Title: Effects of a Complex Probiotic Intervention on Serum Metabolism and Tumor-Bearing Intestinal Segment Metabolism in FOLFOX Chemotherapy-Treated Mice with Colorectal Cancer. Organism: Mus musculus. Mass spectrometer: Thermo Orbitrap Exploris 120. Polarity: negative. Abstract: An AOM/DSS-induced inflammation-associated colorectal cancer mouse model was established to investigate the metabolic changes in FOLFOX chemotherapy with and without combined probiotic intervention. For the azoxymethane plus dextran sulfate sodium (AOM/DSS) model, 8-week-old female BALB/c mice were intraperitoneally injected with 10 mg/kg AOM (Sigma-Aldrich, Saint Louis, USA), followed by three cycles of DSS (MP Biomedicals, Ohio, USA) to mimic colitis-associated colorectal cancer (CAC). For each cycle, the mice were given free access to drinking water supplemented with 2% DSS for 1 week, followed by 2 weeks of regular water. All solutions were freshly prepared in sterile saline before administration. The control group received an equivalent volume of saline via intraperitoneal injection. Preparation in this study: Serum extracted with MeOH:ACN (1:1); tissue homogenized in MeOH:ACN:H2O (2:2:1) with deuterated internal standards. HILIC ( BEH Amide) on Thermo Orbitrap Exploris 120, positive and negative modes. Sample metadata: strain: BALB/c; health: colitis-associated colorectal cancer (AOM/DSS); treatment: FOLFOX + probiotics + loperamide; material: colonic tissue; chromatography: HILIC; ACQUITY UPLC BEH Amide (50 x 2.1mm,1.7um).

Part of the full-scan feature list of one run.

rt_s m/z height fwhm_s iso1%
15 675.518 8.1e6 2 -
15 302.055 6.0e6 3 -
15 727.549 2.8e6 2 -
15 209.154 2.8e6 2 -
15 574.449 2.0e6 2 -
16 211.133 1.2e7 2 -
16 313.077 7.4e6 3 -
16 285.221 5.1e6 2 -
16 257.138 2.6e6 5 -
16 203.001 1.7e6 5 -
17 865.498 3.3e8 2 55
17 841.498 1.3e8 2 53
17 869.528 7.0e7 2 47
17 239.128 5.0e7 2 -
17 239.059 3.6e7 3 -
17 389.289 3.3e7 3 -
17 223.027 3.2e7 3 -
17 195.138 2.0e7 2 -
17 735.493 1.9e7 2 -
17 738.510 7.0e6 3 -
17 383.006 5.7e6 3 17
17 240.057 5.0e6 3 -
17 224.026 4.4e6 4 -
17 241.055 4.2e6 2 -
17 196.010 3.7e6 3 -
17 276.028 2.1e6 5 -
17 237.149 2.0e6 3 -
17 165.040 1.5e8 3 3
17 795.513 1.3e8 2 47
17 793.499 1.0e8 2 49
17 822.532 5.5e7 2 -
17 225.061 5.4e7 3 -
17 823.544 5.3e7 2 45
17 149.009 2.2e7 3 -
17 390.266 2.1e7 3 -
17 166.040 1.5e7 3 -
17 473.216 7.2e6 4 -
17 714.511 4.3e6 2 -
17 82.954 3.8e6 5 -
18 771.514 4.4e8 3 46
18 773.529 2.7e8 3 -
18 747.514 5.4e7 2 -
18 359.294 1.4e7 4 -
19 303.231 8.7e8 3 21
19 327.231 6.2e8 3 24
19 281.247 6.2e8 5 19
19 279.231 5.6e8 6 20
19 255.232 3.9e8 7 17
19 283.263 2.4e8 6 19
19 331.263 1.4e8 5 24
19 305.247 1.0e8 5 24
19 329.247 8.6e7 4 -
19 253.216 5.2e7 7 17
19 307.263 4.4e7 5 23
19 293.174 3.7e7 3 -
19 746.507 2.7e7 2 -
19 722.510 2.6e7 3 40
19 309.278 2.5e7 5 -
19 301.216 1.8e7 2 15
19 563.502 1.7e7 2 39
19 561.486 1.6e7 2 35
19 187.050 1.5e7 3 9
19 585.485 1.5e7 4 39
19 277.216 1.4e7 6 20
19 295.226 1.3e7 3 -
19 157.123 1.1e7 3 -
19 583.470 1.1e7 4 38
19 537.486 1.0e7 2 30
19 509.286 1.0e7 2 22
19 766.536 9.7e6 3 -
19 559.471 9.6e6 2 39
19 535.471 9.3e6 2 39
19 840.572 9.0e6 2 -
19 565.517 8.3e6 2 42
19 750.539 8.3e6 2 -
19 269.247 8.0e6 6 21
19 611.501 7.9e6 4 35
19 587.501 7.8e6 2 47
19 762.504 6.4e6 3 -
19 159.056 5.9e6 3 -
19 790.532 4.7e6 2 -
19 267.232 4.7e6 7 -
19 764.519 4.7e6 3 -
19 539.502 4.5e6 2 36
19 507.272 4.0e6 3 -
19 297.242 3.9e6 3 -
19 295.263 3.7e6 3 -
19 251.200 3.6e6 2 -
19 613.516 3.6e6 4 -
19 740.520 2.1e6 3 -
19 297.278 1.8e6 2 -
19 567.532 1.7e6 2 -
19 819.591 3.0e6 3 -
19 844.603 2.9e6 2 -
20 174.055 1.2e7 5 12
20 414.211 2.9e6 3 -
20 385.234 2.4e6 3 -
20 158.201 1.9e6 2 -
21 146.965 2.8e6 5 -
21 363.250 2.4e6 4 -
21 483.272 2.3e6 11 -
21 337.235 1.9e6 7 -
21 254.980 1.9e7 2 -
21 377.235 2.7e6 5 29
21 399.219 2.2e6 5 -
22 375.219 2.1e6 5 28
22 379.250 1.8e6 5 25
23 516.258 1.5e7 3 32
23 119.976 1.2e7 6 -
23 188.034 9.1e6 6 11
23 223.996 6.3e6 3 6
23 257.238 5.4e6 7 -
23 511.471 3.1e6 3 38
23 520.289 2.1e6 3 22
23 220.060 2.1e6 6 -
23 255.245 1.9e6 5 -
23 518.273 1.7e6 3 28
23 251.014 3.3e7 3 7
23 227.201 1.4e7 3 15
23 492.258 1.2e7 3 27
23 188.019 6.1e6 3 -
23 468.258 6.0e6 3 25
23 470.274 5.8e6 3 21
23 444.258 4.9e6 3 45
23 241.216 4.1e6 7 20
23 225.185 2.7e6 3 -
23 373.258 2.6e6 3 -
23 249.185 2.6e6 3 -
23 476.276 2.5e6 9 32
23 472.290 2.3e6 3 -
23 116.928 2.3e6 15 -
23 116.035 2.3e6 3 -
23 397.258 2.2e6 3 -
23 399.273 2.2e6 3 28
23 367.011 2.1e6 2 -
23 421.258 1.7e6 5 31
23 223.169 1.7e6 3 -
23 160.040 1.7e6 6 -
24 319.226 3.9e7 2 22
24 127.998 1.2e7 4 3
24 343.226 1.2e7 3 27
24 271.227 6.7e6 3 17
24 199.169 5.9e6 3 -
24 347.258 5.4e6 3 -
24 321.242 4.5e6 3 -
24 225.007 4.3e6 3 -
24 508.253 3.7e6 4 -
24 345.242 3.3e6 3 -
24 171.056 3.0e6 4 -
24 190.050 2.5e6 3 -
24 88.004 2.4e6 4 -
24 177.040 2.2e6 5 -
24 185.154 2.1e6 3 -
25 254.071 2.6e7 3 22
25 163.039 1.4e7 3 8
25 171.138 6.4e6 3 -
25 797.530 4.0e6 3 50
25 307.226 3.6e6 2 -
25 91.055 2.9e6 3 -
25 323.258 2.7e6 3 -
25 309.169 2.3e6 2 -
25 352.065 1.9e6 2 -
25 99.008 1.8e6 5 -
25 299.258 1.7e6 4 -
25 157.123 1.1e8 3 10
25 293.174 4.2e7 3 19
25 295.226 3.0e7 3 20
25 747.515 2.6e7 3 44
25 122.975 9.5e6 5 -
25 368.261 7.8e6 2 24
25 129.055 6.1e6 4 -
25 745.499 5.8e6 3 48
25 342.246 5.7e6 3 -
25 236.104 5.5e6 2 -
25 297.242 4.4e6 4 16
25 407.255 3.5e6 2 -
25 221.154 3.4e6 3 -
25 281.211 2.9e6 4 -
25 356.170 2.8e6 3 -
25 369.081 2.5e6 3 -
25 370.277 1.9e6 2 -
26 268.030 3.9e7 4 7
26 279.195 3.2e7 3 19
26 173.008 2.1e7 3 6
26 205.034 1.7e7 3 7
26 236.004 1.2e7 5 8
26 241.011 1.1e7 4 8
26 99.008 8.1e6 4 4
26 499.216 5.9e6 2 -
26 112.988 5.4e6 4 -
26 142.998 5.0e6 3 -
26 347.024 4.6e6 3 -
26 145.014 3.0e6 6 -
26 111.008 2.7e6 4 -
26 241.072 1.9e6 3 -
26 453.211 1.8e6 2 -
26 193.107 1.6e6 3 -
26 477.247 1.6e6 6 32
27 158.201 1.2e7 3 8
27 80.916 7.9e6 4 -
27 78.919 7.0e6 4 -
27 284.960 6.1e6 3 -
27 286.958 6.0e6 3 9
27 239.164 5.8e6 3 14
27 143.107 5.7e6 3 9
27 129.019 5.0e6 9 6
27 449.266 3.9e6 3 24
27 241.180 3.1e6 3 -
27 361.236 2.6e6 3 -
27 340.117 3.6e6 3 -
27 423.250 3.1e6 3 21
27 233.029 2.6e6 9 8
27 277.121 2.0e6 4 -
27 121.040 1.9e6 3 -
28 129.010 4.0e6 3 -
28 277.082 2.2e6 2 -
28 302.597 1.9e6 4 27
28 267.195 1.6e6 5 -
29 213.149 3.0e6 4 15
29 129.092 2.3e6 3 -
29 215.164 1.9e6 5 13
30 117.019 3.0e7 2 5
30 122.975 1.1e7 4 3
30 612.988 2.2e6 3 21
30 344.985 1.8e6 4 10
31 379.013 5.1e7 5 14
31 189.003 4.6e7 6 7
31 161.008 1.4e7 6 6
31 71.014 1.0e7 7 -
31 125.035 5.7e6 3 -
31 400.996 4.1e6 5 14
31 288.928 3.4e6 6 14
31 329.011 3.3e6 5 10
31 312.986 3.3e6 5 11
31 628.962 2.9e6 4 22
31 606.980 2.0e6 3 20
31 416.969 1.7e6 4 18
31 199.022 1.6e6 5 -
31 89.024 3.3e7 5 4
32 196.010 7.7e6 3 6
32 174.055 2.6e6 3 -
32 538.082 2.5e6 3 27
32 168.999 2.3e6 3 -
33 149.060 1.7e7 5 10
33 115.076 3.2e6 3 -
33 147.029 2.2e6 5 -
33 101.024 2.2e6 5 -
34 111.019 3.0e8 3 4
34 122.975 1.3e7 22 -
34 254.014 3.5e6 5 7
34 253.030 3.3e6 5 7
34 245.028 3.1e6 2 -
34 248.079 1.8e6 4 23
35 112.017 2.0e6 4 -
35 379.247 1.6e6 5 27
35 920.609 3.4e6 3 49
36 241.082 4.2e6 3 11
36 892.607 2.7e6 3 54
36 852.609 2.5e6 3 48
36 824.578 1.9e6 3 59
37 748.524 3.5e7 4 44
37 772.525 2.5e7 4 53
37 868.604 1.6e7 4 52
37 774.539 1.3e7 5 45
37 866.588 6.1e6 4 55
37 770.510 5.5e6 3 57
37 864.572 5.1e6 4 55
37 115.040 1.9e6 30 -
37 746.509 5.2e7 4 47
37 722.509 4.8e7 5 46
37 750.540 1.7e7 5 44
37 840.572 1.7e7 5 50
37 422.325 5.4e6 3 26
37 559.302 3.1e6 6 30
37 82.946 2.5e6 3 -
37 80.279 2.3e6 3 -
38 790.534 9.6e6 5 48
38 844.603 7.1e6 7 48
38 788.519 6.3e6 5 50
38 166.050 4.4e6 4 9
38 557.286 3.3e6 7 32
38 937.553 1.9e6 7 69
39 766.536 1.6e7 7 48
39 555.270 1.4e7 7 30
39 762.504 1.2e7 7 46
39 764.519 8.2e6 5 42
39 531.270 5.8e6 7 31
39 333.206 2.5e6 8 21
39 512.266 2.4e6 5 31
39 171.102 1.7e6 7 12
39 509.286 1.6e7 7 27
39 738.505 6.6e6 7 43
39 913.553 2.5e6 7 63
39 700.526 1.9e6 7 39
39 726.541 1.6e6 7 46
40 351.216 1.3e7 9 22
40 507.271 9.4e6 8 28
40 255.079 5.6e6 13 25
41 816.573 1.4e7 9 49
41 818.588 1.4e7 8 42
41 414.211 5.1e6 7 25
41 121.029 2.8e6 7 8
41 290.062 1.7e6 4 -
42 227.066 3.5e6 4 10
42 542.258 2.4e6 5 24
42 159.102 2.0e6 6 8
42 287.087 1.7e6 4 -
42 957.580 1.6e6 6 55
43 99.008 6.0e6 3 -
43 740.519 3.3e6 7 40
43 742.536 3.0e6 8 45
43 714.505 2.1e6 8 41
44 87.008 3.0e7 3 3
44 792.574 4.9e6 9 47
44 790.559 3.4e6 6 48
45 278.050 1.0e7 7 10
45 261.024 4.2e6 7 10
45 242.175 2.1e6 5 16
46 190.035 2.6e7 15 7
46 253.030 2.6e7 18 7
46 102.019 1.3e7 7 4
46 142.998 7.6e6 5 -
46 147.029 5.0e6 19 7
47 381.077 1.5e7 8 14
47 137.986 2.1e6 13 -
47 364.050 1.9e7 9 14
47 279.035 5.6e6 9 10
48 173.008 2.2e7 17 6
48 347.024 8.3e6 13 14
48 111.008 4.7e6 22 -
48 382.061 3.9e6 13 15
49 112.988 4.4e6 20 5
50 236.004 1.7e7 20 8
50 129.019 1.4e7 21 -
50 233.029 7.7e6 19 -
50 191.019 2.9e6 27 -
50 99.008 1.1e7 9 -
50 365.034 3.8e6 14 14
50 383.045 2.0e6 14 13
50 85.029 1.9e6 22 -
51 254.014 5.9e7 17 7
52 197.031 9.5e7 5 7
52 165.005 5.5e6 5 5
52 389.057 1.9e6 5 14
52 154.025 1.7e6 5 -
53 276.035 1.7e6 13 -
55 483.271 9.4e6 15 23
55 383.242 5.7e6 6 22
56 117.055 2.4e6 9 6
58 141.016 5.1e6 17 4
59 113.024 2.0e6 9 5
59 116.928 1.9e6 21 -
59 131.034 1.7e6 9 6
61 156.990 1.7e6 17 -
62 149.045 4.2e6 7 7
63 209.066 1.9e6 4 7
64 119.946 1.8e6 4 -
64 226.011 4.5e7 6 6
64 185.021 1.9e7 6 5
64 142.998 1.3e7 5 -
64 124.991 4.2e6 5 -
64 94.925 3.5e6 3 -
64 236.092 1.7e6 5 15
65 108.901 3.5e6 6 -
65 419.219 2.2e6 13 22
65 110.898 2.2e6 6 -
66 306.057 7.2e6 7 11
67 279.037 2.0e8 9 10
67 243.061 3.4e7 9 10
68 142.998 1.2e7 3 -
72 111.008 2.6e6 3 -
72 410.086 2.3e6 5 15
73 226.995 1.5e8 12 7
73 208.985 5.5e7 10 6
73 300.038 4.0e7 5 8
73 142.998 1.9e7 11 6
73 281.053 9.6e6 5 9
74 171.007 6.6e7 6 6
74 181.000 2.8e6 17 8
74 241.011 2.2e6 13 -
74 135.030 2.4e8 7 5
74 136.028 3.2e6 7 8
74 223.996 1.6e6 8 -
75 302.065 2.8e6 5 11
76 213.016 4.7e6 11 7
78 166.017 1.2e8 8 4
79 178.017 1.8e7 8 6
79 152.002 6.9e6 3 3
79 196.028 3.2e6 3 6
80 103.035 9.3e6 3 -
80 236.092 5.1e6 3 -
80 173.986 3.6e6 3 -
80 237.090 3.4e7 3 9
80 71.014 2.1e6 15 -
80 389.208 1.7e6 12 17
80 295.049 1.7e6 3 13
81 134.894 6.8e6 8 -
81 229.047 6.3e6 4 7
81 92.928 6.2e6 6 -
81 122.975 5.1e6 13 -
